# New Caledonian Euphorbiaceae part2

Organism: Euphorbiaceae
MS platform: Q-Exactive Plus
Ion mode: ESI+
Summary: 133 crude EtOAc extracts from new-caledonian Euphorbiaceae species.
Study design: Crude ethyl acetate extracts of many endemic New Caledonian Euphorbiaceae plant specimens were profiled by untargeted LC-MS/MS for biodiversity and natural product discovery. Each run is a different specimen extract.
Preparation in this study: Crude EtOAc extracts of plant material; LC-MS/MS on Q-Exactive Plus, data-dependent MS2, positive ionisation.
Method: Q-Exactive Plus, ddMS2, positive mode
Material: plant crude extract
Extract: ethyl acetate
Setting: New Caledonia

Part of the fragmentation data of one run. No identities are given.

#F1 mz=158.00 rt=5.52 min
#peak_mz,I(rel)
158.0031,2
153.9560,2
148.0186,2
146.9613,3
142.0779,2
135.9700,4
135.9455,5
133.9747,9
131.0856,2
130.0082,2
128.9509,10
125.0027,100
117.9597,31
116.9681,1
116.9618,2
115.9643,51
114.9717,1
107.9505,2
106.9923,95
102.0917,7
97.0080,32
95.0495,1
94.9439,3
92.9485,6
90.9481,2
88.9690,1
78.9976,18
76.9335,10
75.9359,1
74.9381,19
72.9377,1
64.0909,2
63.0027,2
60.9869,2
57.0705,2
55.9351,9

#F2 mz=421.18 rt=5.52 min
#peak_mz,I(rel)
379.1653,34
378.1628,85
374.1315,25
371.1393,12
370.1367,33
361.1546,26
360.1521,79
359.1489,12
356.1198,22
355.1135,21
347.1393,11
346.1357,38
345.1296,29
340.0898,12
337.1544,32
336.1523,100
335.1487,25
332.1198,24
331.1137,25
328.1262,22
318.1415,12
314.1099,18
313.1031,18
304.1252,16
303.1196,16
300.1310,26
297.1071,11
289.1026,12
194.0893,10
193.0827,21
192.0773,25
169.0828,29
168.0754,74
167.0703,73
139.0754,16
135.0442,11

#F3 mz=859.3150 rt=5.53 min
#peak_mz,I(rel)
442.1552,14
441.1522,100
423.1426,4
409.1263,10
395.1099,3
394.1033,3
387.1444,4
367.1170,6
232.0709,14
64.0617,1
64.0589,9

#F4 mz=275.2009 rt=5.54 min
#peak_mz,I(rel)
275.2008,66
257.1903,15
229.1953,17
173.1324,13
171.1176,7
169.1012,5
163.1117,8
161.1327,16
159.1171,21
150.0994,6
149.0963,100
147.1170,54
145.1013,24
135.1172,10
135.0808,12
133.1014,73
131.0858,24
125.0965,10
123.1176,7
121.1015,25
119.0859,60
117.0703,17
109.1016,39
107.0860,54
107.0496,21
105.0704,65
97.1017,11
95.0860,29
93.0704,43
91.0548,36
83.0861,16
81.0705,34
79.0549,50
69.0706,18
67.0549,49
55.0550,30

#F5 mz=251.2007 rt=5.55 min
#peak_mz,I(rel)
251.2008,11
233.1901,13
215.1796,24
205.1951,7
173.1326,8
163.1118,5
159.1170,12
151.1119,6
149.1327,18
147.1169,11
145.1014,16
137.1327,6
137.0964,7
135.1170,55
133.1014,38
131.0857,12
123.1171,34
121.1015,63
119.0859,16
117.0702,5
111.0809,7
109.1016,71
107.0860,32
105.0702,9
97.1017,11
97.0653,6
96.0894,5
95.0860,95
93.0704,29
91.0547,12
83.0861,19
81.0705,100
79.0549,17
69.0706,31
67.0549,70
55.0550,14

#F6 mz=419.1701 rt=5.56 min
#peak_mz,I(rel)
378.1631,11
377.1597,87
373.1291,31
369.1332,29
360.1522,4
359.1495,78
358.1052,11
355.1185,14
354.1099,18
345.1337,31
344.1254,21
339.0869,12
336.1511,16
335.1488,100
331.1172,24
330.1096,20
327.1226,25
317.1390,13
313.1077,19
312.0990,11
303.1237,16
302.1157,9
299.1270,27
296.1055,5
288.0994,12
211.0965,11
210.0877,8
209.0809,10
193.0863,14
192.0787,23
191.0709,5
169.0858,13
168.0784,58
167.0704,81
139.0751,14
135.0443,14

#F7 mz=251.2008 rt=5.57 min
#peak_mz,I(rel)
251.2006,8
233.1902,10
216.1825,7
215.1796,17
173.1326,8
159.1169,12
149.1327,17
147.1171,10
145.1013,15
136.1203,10
135.1170,48
134.1047,6
133.1014,34
131.0858,13
123.1171,33
122.1048,10
121.1015,61
119.0859,17
110.1049,11
109.1016,68
107.0860,34
105.0703,9
97.1017,10
97.0654,7
96.0893,13
95.0861,98
93.0704,34
91.0548,12
83.0861,19
82.0738,11
81.0705,100
79.0548,20
69.0706,35
68.0583,7
67.0550,76
55.0550,15

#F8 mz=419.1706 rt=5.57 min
#peak_mz,I(rel)
378.1625,42
377.1594,75
374.1323,12
373.1278,22
370.1371,15
369.1330,26
360.1521,36
359.1486,77
355.1165,23
354.1093,17
346.1361,17
345.1323,42
344.1252,20
339.0856,11
336.1522,47
335.1488,90
331.1159,24
330.1093,19
327.1227,20
317.1379,14
313.1060,19
312.0983,13
303.1217,22
302.1148,14
299.1269,26
296.1038,11
209.0810,11
193.0849,16
192.0780,26
191.0704,12
169.0845,16
168.0778,64
167.0703,100
139.0753,18
135.0442,15
64.0908,13

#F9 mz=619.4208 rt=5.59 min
#peak_mz,I(rel)
601.4085,7
584.4015,19
583.3987,100
566.3910,5
565.3877,26
556.4065,3
555.4041,14
547.3773,11
539.4120,4
537.3955,6
519.3778,2
439.2820,2
417.2992,9
413.3046,4
401.2669,3
400.2922,6
399.2890,43
397.2706,2
389.2660,2
377.2674,3
363.2521,3
362.2393,4
361.2368,36
359.2211,9
348.2244,3
347.2213,26
345.2043,3
333.2417,19
331.2263,10
319.2269,9
121.1008,2
95.0859,3
93.0700,2
81.0703,3
69.0704,2
67.0548,3

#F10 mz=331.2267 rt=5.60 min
#peak_mz,I(rel)
331.2266,77
314.2191,12
313.2160,100
304.2339,4
303.2316,22
301.2153,1
221.1533,1
196.1817,1
185.1326,1
177.1275,6
175.1117,3
165.0908,4
163.1113,1
161.1328,2
159.1166,3
152.0829,2
133.1008,1
131.0853,1
121.1008,2
119.0851,1
109.1010,2
107.0858,5
105.0701,2
99.0444,5
95.0858,4
93.0703,5
81.0704,7
79.0544,2
74.0601,2
69.0706,2
60.0563,6

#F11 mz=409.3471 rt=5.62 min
#peak_mz,I(rel)
409.3493,8
219.1742,7
215.1797,9
205.1589,59
204.1835,7
203.1797,100
201.1643,14
191.1795,15
189.1640,32
187.1483,35
177.1640,75
175.1484,44
173.1328,9
163.1483,44
163.1119,13
161.1327,24
159.1171,17
149.1327,66
147.1171,32
145.1013,16
137.1327,7
135.1170,34
133.1013,32
123.1171,22
121.1015,60
119.0858,29
109.1016,49
107.0860,59
105.0704,19
97.1016,8
95.0861,81
93.0704,24
83.0862,9
81.0705,33
69.0705,13
67.0549,6

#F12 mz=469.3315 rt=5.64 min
#peak_mz,I(rel)
423.3266,40
405.3158,27
253.1954,30
247.1697,27
229.1585,36
219.1745,35
217.1592,49
205.1589,52
203.1797,87
203.1436,51
201.1643,82
191.1436,30
189.1640,100
187.1482,75
177.1634,44
175.1481,59
173.1322,35
163.1483,28
161.1329,48
159.1169,55
149.1324,30
147.1171,58
145.1006,36
135.1170,63
133.1014,75
123.1171,44
121.1016,69
119.0859,69
109.1015,69
107.0860,58
95.0860,78
93.0703,30
83.0860,27
81.0705,31
69.0704,30
64.0749,46
